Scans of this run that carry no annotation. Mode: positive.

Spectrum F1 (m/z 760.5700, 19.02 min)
m/z (Th) | height
184.0415 | 100
185.0008 | 28
185.9940 | 10

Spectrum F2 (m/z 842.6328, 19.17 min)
m/z (Th) | height
184.0556 | 20
657.6333 | 5
659.5441 | 12
783.4588 | 100
784.5400 | 92

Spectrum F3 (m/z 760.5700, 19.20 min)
m/z (Th) | height
183.9988 | 100
184.9974 | 27
185.9813 | 11

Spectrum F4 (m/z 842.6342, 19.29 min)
m/z (Th) | height
146.9818 | 34
184.0731 | 71
303.9238 | 4
540.7523 | 4
637.5175 | 17
659.4992 | 100
783.4924 | 15

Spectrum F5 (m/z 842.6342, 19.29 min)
m/z (Th) | height
659.5248 | 12
783.4041 | 100
784.5889 | 49

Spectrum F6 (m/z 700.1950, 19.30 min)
m/z (Th) | height
149.0446 | 13
163.0602 | 12
184.0729 | 8
221.0840 | 21
225.0426 | 10
237.0790 | 100
239.0945 | 7
281.0507 | 11
285.0094 | 7
299.0610 | 8
311.0973 | 7
341.0171 | 60
355.0692 | 55
359.0280 | 41
400.9839 | 9
429.0878 | 62
445.0835 | 7
475.0022 | 8

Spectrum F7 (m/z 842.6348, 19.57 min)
m/z (Th) | height
124.9993 | 5
146.9819 | 11
184.0731 | 100
659.5298 | 16
783.5238 | 15

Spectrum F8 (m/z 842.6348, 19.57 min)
m/z (Th) | height
184.0870 | 11
782.8361 | 18
783.5629 | 100
784.5846 | 72

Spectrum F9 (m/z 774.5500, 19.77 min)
m/z (Th) | height
184.0730 | 100
185.0766 | 18
186.0773 | 6
292.2993 | 5
385.2730 | 38
390.2762 | 8

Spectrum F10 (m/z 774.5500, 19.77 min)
m/z (Th) | height
183.9729 | 14
385.1940 | 32
390.1724 | 100
756.4255 | 13

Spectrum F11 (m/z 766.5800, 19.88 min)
m/z (Th) | height
184.0318 | 25
625.4872 | 100
706.5011 | 25
707.4871 | 13

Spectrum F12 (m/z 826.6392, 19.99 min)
m/z (Th) | height
184.1087 | 19
222.0048 | 18
343.2200 | 23
462.3416 | 17
464.2865 | 38
505.3196 | 17
543.2737 | 19
554.3102 | 15
681.6265 | 15
765.2681 | 16
766.9928 | 56
767.6027 | 94
768.5663 | 100
783.7056 | 23
794.4365 | 14
796.9268 | 38
808.7037 | 23
816.9493 | 16

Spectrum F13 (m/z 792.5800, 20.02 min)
m/z (Th) | height
146.9816 | 5
184.0730 | 100
608.5094 | 9
609.5125 | 5
732.5009 | 27
733.5049 | 17
792.5838 | 8

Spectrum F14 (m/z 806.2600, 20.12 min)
m/z (Th) | height
184.0729 | 5
237.0788 | 100
238.0793 | 28
239.0752 | 25
311.0970 | 6

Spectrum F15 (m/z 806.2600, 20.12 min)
m/z (Th) | height
237.0940 | 16
238.1102 | 5
239.0878 | 5
756.4256 | 21
757.1932 | 100

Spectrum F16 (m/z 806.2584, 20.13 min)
m/z (Th) | height
184.0729 | 16
237.0789 | 100
238.0795 | 46
239.0753 | 69
240.0763 | 15
241.0720 | 6
311.0973 | 6
313.0948 | 6

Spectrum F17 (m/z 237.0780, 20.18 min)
m/z (Th) | height
105.1448 | 18
108.9187 | 29
123.1560 | 51
131.9962 | 11
167.0446 | 26
177.9464 | 24
179.1487 | 82
191.2202 | 61
202.1661 | 100
207.0285 | 75
218.9617 | 31
223.0468 | 42

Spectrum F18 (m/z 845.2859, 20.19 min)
m/z (Th) | height
184.0925 | 13
464.4563 | 5
550.4954 | 6
662.5209 | 5
757.4832 | 4
784.6036 | 8
785.5591 | 100
786.5218 | 31
832.5321 | 6
833.4275 | 5

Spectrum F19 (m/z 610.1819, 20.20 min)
m/z (Th) | height
147.0654 | 5
149.0446 | 16
221.0840 | 32
239.0947 | 9
266.9986 | 11
281.0508 | 21
285.0093 | 19
299.0611 | 13
355.0693 | 100
400.9837 | 16
415.0362 | 11
418.9944 | 4

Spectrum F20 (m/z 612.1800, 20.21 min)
m/z (Th) | height
149.0446 | 28
221.0839 | 43
222.0844 | 13
223.0800 | 17
239.0947 | 12
266.9984 | 16
268.9953 | 11
281.0507 | 22
283.0479 | 16
285.0091 | 28
286.0095 | 11
287.0064 | 19
299.0610 | 16
355.0692 | 71
356.0698 | 46
357.0670 | 100
402.9817 | 23
417.0339 | 13

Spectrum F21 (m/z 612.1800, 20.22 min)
m/z (Th) | height
221.0717 | 5
355.0966 | 67
356.0969 | 52
357.0839 | 100
373.0804 | 5
579.0789 | 8

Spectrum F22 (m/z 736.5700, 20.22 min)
m/z (Th) | height
184.0730 | 100
185.0766 | 25
186.0773 | 10

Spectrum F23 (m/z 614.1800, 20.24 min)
m/z (Th) | height
149.0445 | 22
151.0413 | 11
221.0839 | 28
222.0843 | 12
223.0802 | 32
268.9946 | 12
283.0479 | 20
287.0065 | 21
301.0581 | 14
355.0686 | 21
356.0698 | 27
357.0667 | 100
358.0669 | 50
359.0645 | 68
402.9809 | 14
404.9798 | 15
417.0335 | 10
419.0310 | 12

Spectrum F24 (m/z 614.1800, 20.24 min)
m/z (Th) | height
223.1117 | 4
282.9853 | 6
354.9896 | 18
356.0332 | 28
357.0141 | 100
357.9940 | 47
358.9917 | 65
373.0693 | 5
581.0391 | 11
597.0180 | 6

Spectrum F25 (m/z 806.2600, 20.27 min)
m/z (Th) | height
237.0789 | 100
238.0793 | 25
239.0753 | 25
311.0977 | 6

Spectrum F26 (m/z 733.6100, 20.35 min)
m/z (Th) | height
184.0729 | 100
185.0765 | 27
186.0773 | 11

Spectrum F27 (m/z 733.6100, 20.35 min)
m/z (Th) | height
184.0684 | 100
185.0473 | 26
186.0935 | 9
715.6800 | 14

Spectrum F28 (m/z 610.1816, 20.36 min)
m/z (Th) | height
147.0654 | 5
149.0446 | 15
221.0841 | 32
239.0948 | 9
266.9987 | 11
281.0508 | 20
285.0093 | 20
299.0613 | 13
355.0694 | 100
400.9839 | 16
415.0365 | 11

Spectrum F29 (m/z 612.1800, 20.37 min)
m/z (Th) | height
149.0447 | 22
221.0839 | 36
222.0845 | 10
223.0802 | 15
239.0942 | 10
266.9981 | 9
281.0504 | 17
283.0479 | 12
285.0092 | 17
286.0090 | 8
287.0066 | 12
299.0614 | 11
301.0591 | 8
355.0693 | 60
356.0697 | 34
357.0669 | 100
402.9814 | 19
417.0342 | 12

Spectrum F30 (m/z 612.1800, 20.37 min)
m/z (Th) | height
355.0373 | 51
356.0006 | 36
356.9952 | 100
373.0858 | 6
579.0099 | 7
594.9702 | 4

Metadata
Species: Homo sapiens
Acquired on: LTQ Velos ETD
Study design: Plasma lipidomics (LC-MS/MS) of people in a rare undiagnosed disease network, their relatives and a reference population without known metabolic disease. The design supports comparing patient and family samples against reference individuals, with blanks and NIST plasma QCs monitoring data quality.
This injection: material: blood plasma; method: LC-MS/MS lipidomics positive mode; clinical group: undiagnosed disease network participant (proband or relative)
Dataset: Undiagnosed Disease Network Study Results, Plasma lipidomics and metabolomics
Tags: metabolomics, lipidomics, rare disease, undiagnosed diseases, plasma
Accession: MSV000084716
